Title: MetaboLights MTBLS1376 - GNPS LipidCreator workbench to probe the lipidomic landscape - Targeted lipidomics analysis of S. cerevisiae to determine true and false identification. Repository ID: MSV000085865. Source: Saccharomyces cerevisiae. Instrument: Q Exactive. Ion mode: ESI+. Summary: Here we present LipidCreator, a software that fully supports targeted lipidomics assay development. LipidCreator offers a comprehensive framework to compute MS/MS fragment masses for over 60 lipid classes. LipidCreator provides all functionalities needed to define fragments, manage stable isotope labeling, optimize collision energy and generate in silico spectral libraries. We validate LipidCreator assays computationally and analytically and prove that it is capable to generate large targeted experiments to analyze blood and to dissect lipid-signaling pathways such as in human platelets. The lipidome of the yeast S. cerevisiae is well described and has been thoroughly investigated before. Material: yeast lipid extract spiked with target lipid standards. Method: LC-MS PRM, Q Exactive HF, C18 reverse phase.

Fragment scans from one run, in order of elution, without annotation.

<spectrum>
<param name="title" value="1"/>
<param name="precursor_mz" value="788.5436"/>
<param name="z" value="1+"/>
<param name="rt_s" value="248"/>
<peak_mz>55.922 66.021 66.083 67.067 78.002 109.914 211.923 211.943 211.962 211.973 287.019 524.413 525.491 548.415</peak_mz>
<rel>0.053 0.079 0.051 0.055 0.065 0.057 0.362 0.425 1.000 0.719 0.057 0.058 0.056 0.061</rel>
</spectrum>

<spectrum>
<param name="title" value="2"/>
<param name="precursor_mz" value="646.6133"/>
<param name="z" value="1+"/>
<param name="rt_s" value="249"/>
<peak_mz>89.974 124.158 151.187 184.073 211.926 211.947 211.953 211.965 212.005 465.237</peak_mz>
<rel>0.044 0.045 0.046 0.855 0.276 0.244 0.388 1.000 0.042 0.046</rel>
</spectrum>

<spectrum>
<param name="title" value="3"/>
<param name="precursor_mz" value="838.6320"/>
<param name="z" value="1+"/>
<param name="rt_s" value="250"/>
<peak_mz>65.998 66.000 68.082 167.997 211.933 211.960 211.972 227.970 248.310 611.778 682.923 700.217</peak_mz>
<rel>0.062 0.074 0.054 0.064 0.262 0.948 1.000 0.063 0.055 0.064 0.063 0.062</rel>
</spectrum>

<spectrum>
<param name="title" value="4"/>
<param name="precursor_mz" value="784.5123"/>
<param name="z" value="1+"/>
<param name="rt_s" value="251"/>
<peak_mz>58.971 66.052 68.891 211.913 211.947 211.955 211.967 237.905 294.191 392.821 414.400 600.505</peak_mz>
<rel>0.042 0.043 0.041 0.068 0.096 0.392 1.000 0.044 0.045 0.520 0.048 0.044</rel>
</spectrum>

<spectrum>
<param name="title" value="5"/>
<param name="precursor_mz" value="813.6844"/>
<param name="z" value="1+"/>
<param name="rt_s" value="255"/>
<peak_mz>66.025 109.878 193.894 211.959 211.972 530.082 598.370 613.576 755.569</peak_mz>
<rel>0.066 0.061 0.068 0.801 1.000 0.070 0.064 0.065 0.071</rel>
</spectrum>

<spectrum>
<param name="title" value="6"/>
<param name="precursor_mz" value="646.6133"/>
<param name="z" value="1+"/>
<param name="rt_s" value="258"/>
<peak_mz>52.908 113.989 184.073 191.903 301.680 329.723 410.050 530.639 571.663</peak_mz>
<rel>0.056 0.056 1.000 0.050 0.058 0.046 0.053 0.055 0.056</rel>
</spectrum>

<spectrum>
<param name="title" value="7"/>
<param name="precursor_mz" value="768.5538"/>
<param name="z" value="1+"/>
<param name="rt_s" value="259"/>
<peak_mz>67.963 68.089 70.885 75.006 80.938 101.877 127.911 136.917 184.073 192.208 215.223 376.848 394.860 422.919 474.825 712.988</peak_mz>
<rel>0.069 0.070 0.068 0.067 0.074 0.054 0.061 0.057 0.122 0.060 0.068 1.000 0.283 0.075 0.931 0.281</rel>
</spectrum>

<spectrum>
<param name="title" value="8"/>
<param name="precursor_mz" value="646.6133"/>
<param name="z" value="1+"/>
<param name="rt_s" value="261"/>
<peak_mz>80.924 118.060 119.874 125.839 138.100 150.993 184.073 212.876 256.148 381.012 428.247 506.176</peak_mz>
<rel>0.059 0.059 0.051 0.056 0.054 0.046 1.000 0.049 0.054 0.056 0.068 0.059</rel>
</spectrum>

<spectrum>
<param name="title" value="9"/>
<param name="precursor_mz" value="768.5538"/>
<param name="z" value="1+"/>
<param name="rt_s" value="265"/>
<peak_mz>65.965 93.106 126.169 211.956 211.969 305.044 376.849 394.859 474.826 717.392</peak_mz>
<rel>0.043 0.044 0.047 0.378 1.000 0.052 0.716 0.088 0.691 0.053</rel>
</spectrum>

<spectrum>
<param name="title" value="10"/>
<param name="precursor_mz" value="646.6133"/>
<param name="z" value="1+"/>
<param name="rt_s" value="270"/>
<peak_mz>184.073</peak_mz>
<rel>1.000</rel>
</spectrum>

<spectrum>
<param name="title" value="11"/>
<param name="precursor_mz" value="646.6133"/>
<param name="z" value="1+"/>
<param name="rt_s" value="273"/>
<peak_mz>184.073 211.957 211.970</peak_mz>
<rel>1.000 0.462 0.442</rel>
</spectrum>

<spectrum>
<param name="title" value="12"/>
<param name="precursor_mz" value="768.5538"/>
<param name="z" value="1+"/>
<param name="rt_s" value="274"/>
<peak_mz>65.047 68.054 114.961 219.133 376.849 386.691 394.859 474.826 577.153 713.006</peak_mz>
<rel>0.055 0.080 0.065 0.078 1.000 0.072 0.303 0.843 0.067 0.127</rel>
</spectrum>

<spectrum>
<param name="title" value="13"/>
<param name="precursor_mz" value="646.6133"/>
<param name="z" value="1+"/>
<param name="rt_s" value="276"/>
<peak_mz>65.090 65.097 73.959 102.955 184.073 189.024 603.570</peak_mz>
<rel>0.042 0.044 0.044 0.044 1.000 0.043 0.044</rel>
</spectrum>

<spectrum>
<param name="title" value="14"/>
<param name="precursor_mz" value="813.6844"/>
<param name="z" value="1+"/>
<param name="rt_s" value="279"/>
<peak_mz>161.824 211.952 211.964 459.815 538.162 799.393</peak_mz>
<rel>0.042 0.134 1.000 0.043 0.041 0.044</rel>
</spectrum>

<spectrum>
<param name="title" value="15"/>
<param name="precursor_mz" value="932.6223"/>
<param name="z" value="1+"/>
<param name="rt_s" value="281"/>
<peak_mz>129.071 129.932 184.074 189.801 211.954 211.967 228.982 247.899 250.919 337.346 438.775 463.137 540.773 638.748 815.192 922.867</peak_mz>
<rel>0.057 0.054 0.072 0.051 0.465 1.000 0.055 0.049 0.049 0.055 0.050 0.047 0.209 0.205 0.055 0.059</rel>
</spectrum>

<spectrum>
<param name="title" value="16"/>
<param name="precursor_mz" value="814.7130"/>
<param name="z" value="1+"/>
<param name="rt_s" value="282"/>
<peak_mz>57.083 71.083 84.936 89.080 265.286 337.919 363.328 452.142</peak_mz>
<rel>0.820 0.942 1.000 0.951 0.844 0.911 0.996 0.971</rel>
</spectrum>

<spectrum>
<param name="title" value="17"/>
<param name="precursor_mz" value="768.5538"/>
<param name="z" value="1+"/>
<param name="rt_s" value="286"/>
<peak_mz>143.931 184.074 196.252 250.020 287.250 376.848 380.774 394.859 474.825 611.078 712.929 758.992</peak_mz>
<rel>0.044 0.065 0.059 0.060 0.046 1.000 0.055 0.222 0.604 0.053 0.268 0.056</rel>
</spectrum>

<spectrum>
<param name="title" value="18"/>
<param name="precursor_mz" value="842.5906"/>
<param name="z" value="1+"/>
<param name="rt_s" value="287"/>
<peak_mz>211.956 211.969 359.919 630.929 637.413</peak_mz>
<rel>0.416 1.000 0.046 0.056 0.047</rel>
</spectrum>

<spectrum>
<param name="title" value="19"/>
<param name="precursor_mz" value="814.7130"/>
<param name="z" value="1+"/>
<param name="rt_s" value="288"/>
<peak_mz>149.028 207.219 233.182 347.738 395.127</peak_mz>
<rel>0.655 0.737 0.736 1.000 0.651</rel>
</spectrum>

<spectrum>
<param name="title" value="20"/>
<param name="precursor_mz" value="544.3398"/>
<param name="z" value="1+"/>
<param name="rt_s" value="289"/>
<peak_mz>178.023 211.776 211.788</peak_mz>
<rel>0.043 0.276 1.000</rel>
</spectrum>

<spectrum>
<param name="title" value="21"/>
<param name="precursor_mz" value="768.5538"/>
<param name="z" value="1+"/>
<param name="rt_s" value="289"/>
<peak_mz>65.891 211.962 376.849 394.859 408.447 474.825 554.165</peak_mz>
<rel>0.040 1.000 0.543 0.085 0.041 0.363 0.045</rel>
</spectrum>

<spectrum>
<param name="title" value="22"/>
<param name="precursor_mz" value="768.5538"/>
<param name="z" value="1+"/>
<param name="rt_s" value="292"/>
<peak_mz>60.994 103.057 113.865 135.078 193.831 376.849 391.670 394.860 474.825 712.949</peak_mz>
<rel>0.051 0.052 0.057 0.067 0.066 1.000 0.064 0.247 0.724 0.271</rel>
</spectrum>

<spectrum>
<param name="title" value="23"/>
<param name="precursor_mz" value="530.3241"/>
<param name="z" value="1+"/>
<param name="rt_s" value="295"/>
<peak_mz>73.029 77.987 133.086 177.112 211.965 291.232 359.206 485.348</peak_mz>
<rel>0.063 0.040 0.080 0.053 1.000 0.045 0.210 0.140</rel>
</spectrum>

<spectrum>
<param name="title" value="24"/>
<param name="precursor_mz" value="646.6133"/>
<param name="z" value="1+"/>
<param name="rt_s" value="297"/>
<peak_mz>54.015 65.930 90.039 184.073 188.906 211.957 211.970 224.144 250.911 467.149</peak_mz>
<rel>0.042 0.054 0.041 0.075 0.040 1.000 0.330 0.052 0.045 0.043</rel>
</spectrum>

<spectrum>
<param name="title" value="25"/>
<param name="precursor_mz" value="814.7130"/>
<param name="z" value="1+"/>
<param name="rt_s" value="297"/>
<peak_mz>71.035 109.012 134.881 166.907 170.006 419.206 421.501 464.096 553.576 715.316</peak_mz>
<rel>0.742 0.717 0.765 0.750 0.825 0.888 0.843 0.798 0.890 1.000</rel>
</spectrum>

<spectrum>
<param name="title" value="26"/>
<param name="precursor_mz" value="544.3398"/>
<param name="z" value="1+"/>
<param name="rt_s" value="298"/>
<peak_mz>211.780 211.793 251.064 268.935 351.226</peak_mz>
<rel>1.000 0.274 0.042 0.042 0.040</rel>
</spectrum>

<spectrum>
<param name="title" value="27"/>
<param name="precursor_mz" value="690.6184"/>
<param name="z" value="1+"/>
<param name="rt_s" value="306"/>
<peak_mz>65.901 74.905 211.953 211.966 226.910 298.181</peak_mz>
<rel>0.071 0.062 0.874 1.000 0.064 0.068</rel>
</spectrum>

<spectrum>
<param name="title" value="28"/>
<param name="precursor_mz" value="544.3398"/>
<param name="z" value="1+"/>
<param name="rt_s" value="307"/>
<peak_mz>75.908 211.776 211.788 251.869 276.809 389.203</peak_mz>
<rel>0.050 0.431 1.000 0.040 0.053 0.044</rel>
</spectrum>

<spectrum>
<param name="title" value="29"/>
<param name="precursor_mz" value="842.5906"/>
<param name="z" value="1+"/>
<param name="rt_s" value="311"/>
<peak_mz>67.909 78.073 78.111 113.038 184.073 211.956 211.969 237.773 247.063 249.766 321.912 456.029 518.051 677.860 703.261 742.121</peak_mz>
<rel>0.049 0.047 0.053 0.044 0.192 1.000 0.432 0.043 0.046 0.053 0.049 0.049 0.050 0.055 0.052 0.058</rel>
</spectrum>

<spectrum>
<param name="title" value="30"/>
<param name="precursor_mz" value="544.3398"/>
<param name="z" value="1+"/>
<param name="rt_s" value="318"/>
<peak_mz>88.873 211.774 211.787 248.297 376.406 446.264</peak_mz>
<rel>0.042 0.276 1.000 0.043 0.042 0.192</rel>
</spectrum>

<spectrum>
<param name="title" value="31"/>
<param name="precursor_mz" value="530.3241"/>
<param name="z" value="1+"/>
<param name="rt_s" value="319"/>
<peak_mz>133.086 177.112 211.966 291.231 359.207 485.347 495.439</peak_mz>
<rel>0.051 0.049 1.000 0.135 0.298 0.134 0.056</rel>
</spectrum>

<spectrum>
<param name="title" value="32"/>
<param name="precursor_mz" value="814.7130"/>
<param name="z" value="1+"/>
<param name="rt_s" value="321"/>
<peak_mz>67.922 70.905 80.881 100.955 158.053 164.866 325.306 422.798 488.760 541.014 576.068</peak_mz>
<rel>0.953 0.984 0.970 0.711 0.736 0.921 0.808 0.996 0.897 1.000 0.729</rel>
</spectrum>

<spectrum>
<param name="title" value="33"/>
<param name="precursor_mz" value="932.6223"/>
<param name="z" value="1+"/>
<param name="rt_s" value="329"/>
<peak_mz>91.104 93.899 184.074 211.952 211.965 299.720 540.773 638.748 639.299 840.172 859.602</peak_mz>
<rel>0.043 0.053 0.059 0.324 1.000 0.045 0.203 0.264 0.053 0.048 0.047</rel>
</spectrum>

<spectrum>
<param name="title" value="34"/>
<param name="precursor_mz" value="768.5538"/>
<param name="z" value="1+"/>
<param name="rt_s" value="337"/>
<peak_mz>211.964 305.912 376.849 474.824</peak_mz>
<rel>1.000 0.044 0.514 0.277</rel>
</spectrum>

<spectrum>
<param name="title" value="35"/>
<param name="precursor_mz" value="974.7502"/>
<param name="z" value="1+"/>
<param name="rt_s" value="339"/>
<peak_mz>77.893 115.029 211.954 211.967 223.100 373.758 494.420 832.873</peak_mz>
<rel>0.041 0.048 0.338 1.000 0.045 0.049 0.046 0.047</rel>
</spectrum>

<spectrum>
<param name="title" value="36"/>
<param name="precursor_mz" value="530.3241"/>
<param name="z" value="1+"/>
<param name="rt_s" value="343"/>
<peak_mz>73.029 133.086 165.091 211.967 291.230 327.661 359.206 483.723 485.346</peak_mz>
<rel>0.045 0.057 0.049 1.000 0.052 0.042 0.325 0.046 0.083</rel>
</spectrum>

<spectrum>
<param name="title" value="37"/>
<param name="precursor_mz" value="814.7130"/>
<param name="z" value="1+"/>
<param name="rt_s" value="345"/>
<peak_mz>74.081 82.904 376.237 766.181 783.609</peak_mz>
<rel>0.803 0.915 1.000 0.860 0.948</rel>
</spectrum>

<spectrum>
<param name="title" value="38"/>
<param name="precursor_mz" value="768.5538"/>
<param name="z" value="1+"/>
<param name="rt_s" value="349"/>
<peak_mz>64.040 66.063 83.038 104.086 146.847 151.197 303.835 374.323 376.849 391.175 394.859 474.825 652.357 712.947</peak_mz>
<rel>0.060 0.067 0.066 0.068 0.075 0.059 0.067 0.072 1.000 0.066 0.142 0.691 0.066 0.255</rel>
</spectrum>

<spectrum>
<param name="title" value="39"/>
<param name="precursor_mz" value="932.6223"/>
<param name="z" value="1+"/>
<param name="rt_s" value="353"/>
<peak_mz>65.926 119.072 129.106 181.889 184.073 211.955 211.968 242.119 540.772 638.750 653.521</peak_mz>
<rel>0.059 0.049 0.046 0.050 0.369 0.405 1.000 0.054 0.112 0.227 0.051</rel>
</spectrum>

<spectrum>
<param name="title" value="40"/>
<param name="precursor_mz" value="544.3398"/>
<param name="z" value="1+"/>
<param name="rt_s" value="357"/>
<peak_mz>51.038 163.004 175.087 202.060 211.942 211.956 211.968 453.152</peak_mz>
<rel>0.040 0.047 0.041 0.042 0.047 0.254 1.000 0.042</rel>
</spectrum>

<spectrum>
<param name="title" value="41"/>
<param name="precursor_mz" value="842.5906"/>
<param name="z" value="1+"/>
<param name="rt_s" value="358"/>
<peak_mz>65.937 66.945 134.128 158.867 184.074 211.894 211.923 211.946 211.954 211.966 267.755 318.724 486.449 554.940 574.187 717.508 800.366</peak_mz>
<rel>0.051 0.055 0.048 0.064 0.351 0.068 0.238 0.226 0.697 1.000 0.053 0.052 0.063 0.054 0.056 0.058 0.061</rel>
</spectrum>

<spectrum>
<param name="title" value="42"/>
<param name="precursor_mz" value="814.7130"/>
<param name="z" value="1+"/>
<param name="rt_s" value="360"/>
<peak_mz>80.938 155.199 235.173 274.289 298.718 339.135 554.324 559.850 794.714</peak_mz>
<rel>0.695 0.748 0.689 0.686 0.868 0.596 0.675 0.737 1.000</rel>
</spectrum>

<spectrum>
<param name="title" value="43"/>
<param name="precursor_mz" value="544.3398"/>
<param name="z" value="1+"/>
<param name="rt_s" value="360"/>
<peak_mz>103.089 140.989 181.886 211.781 211.793 298.156</peak_mz>
<rel>0.041 0.041 0.044 1.000 0.245 0.047</rel>
</spectrum>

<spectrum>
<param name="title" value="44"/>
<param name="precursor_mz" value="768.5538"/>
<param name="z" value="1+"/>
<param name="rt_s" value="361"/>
<peak_mz>211.935 211.957 211.969 253.861 347.835 376.849 394.861 474.827 603.125 645.076 697.507 751.400</peak_mz>
<rel>0.333 1.000 0.764 0.062 0.051 0.570 0.127 0.450 0.073 0.055 0.061 0.054</rel>
</spectrum>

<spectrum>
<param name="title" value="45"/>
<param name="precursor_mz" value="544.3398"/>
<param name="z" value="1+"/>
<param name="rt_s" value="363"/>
<peak_mz>211.781 211.794</peak_mz>
<rel>1.000 0.152</rel>
</spectrum>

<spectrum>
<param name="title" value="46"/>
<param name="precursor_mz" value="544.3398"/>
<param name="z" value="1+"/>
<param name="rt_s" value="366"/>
<peak_mz>67.927 70.910 80.883 110.088 128.070 211.775 211.788 236.054 249.866 265.955 293.325 308.066 323.724 499.359</peak_mz>
<rel>0.046 0.055 0.043 0.043 0.043 0.355 1.000 0.042 0.045 0.050 0.044 0.043 0.046 0.051</rel>
</spectrum>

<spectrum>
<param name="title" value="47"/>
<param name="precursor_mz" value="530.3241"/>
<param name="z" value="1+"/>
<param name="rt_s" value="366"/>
<peak_mz>73.029 133.086 211.966 259.309 291.232 359.206 361.274 485.347</peak_mz>
<rel>0.076 0.048 1.000 0.041 0.074 0.218 0.048 0.143</rel>
</spectrum>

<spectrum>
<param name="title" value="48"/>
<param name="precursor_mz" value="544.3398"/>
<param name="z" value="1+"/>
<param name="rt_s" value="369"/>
<peak_mz>51.955 54.960 93.077 211.777 211.790 220.971</peak_mz>
<rel>0.060 0.060 0.056 1.000 0.839 0.061</rel>
</spectrum>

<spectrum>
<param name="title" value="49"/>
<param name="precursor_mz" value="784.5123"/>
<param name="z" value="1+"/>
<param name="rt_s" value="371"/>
<peak_mz>211.955 211.967 309.278 392.822 540.593 544.092 556.580 704.402</peak_mz>
<rel>0.294 1.000 0.073 0.243 0.044 0.055 0.043 0.049</rel>
</spectrum>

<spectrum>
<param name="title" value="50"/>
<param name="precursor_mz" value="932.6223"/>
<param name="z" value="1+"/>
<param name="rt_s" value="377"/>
<peak_mz>184.074 211.958 281.055 352.380 396.209 540.775 638.747 697.332 732.433 748.726</peak_mz>
<rel>0.051 1.000 0.041 0.040 0.041 0.170 0.182 0.042 0.042 0.047</rel>
</spectrum>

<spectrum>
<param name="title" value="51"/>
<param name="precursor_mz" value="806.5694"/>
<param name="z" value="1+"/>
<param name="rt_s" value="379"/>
<peak_mz>77.893 178.845 180.228 184.074 211.958 211.971 414.803 512.778 526.664</peak_mz>
<rel>0.045 0.046 0.041 0.188 1.000 0.273 0.220 0.197 0.052</rel>
</spectrum>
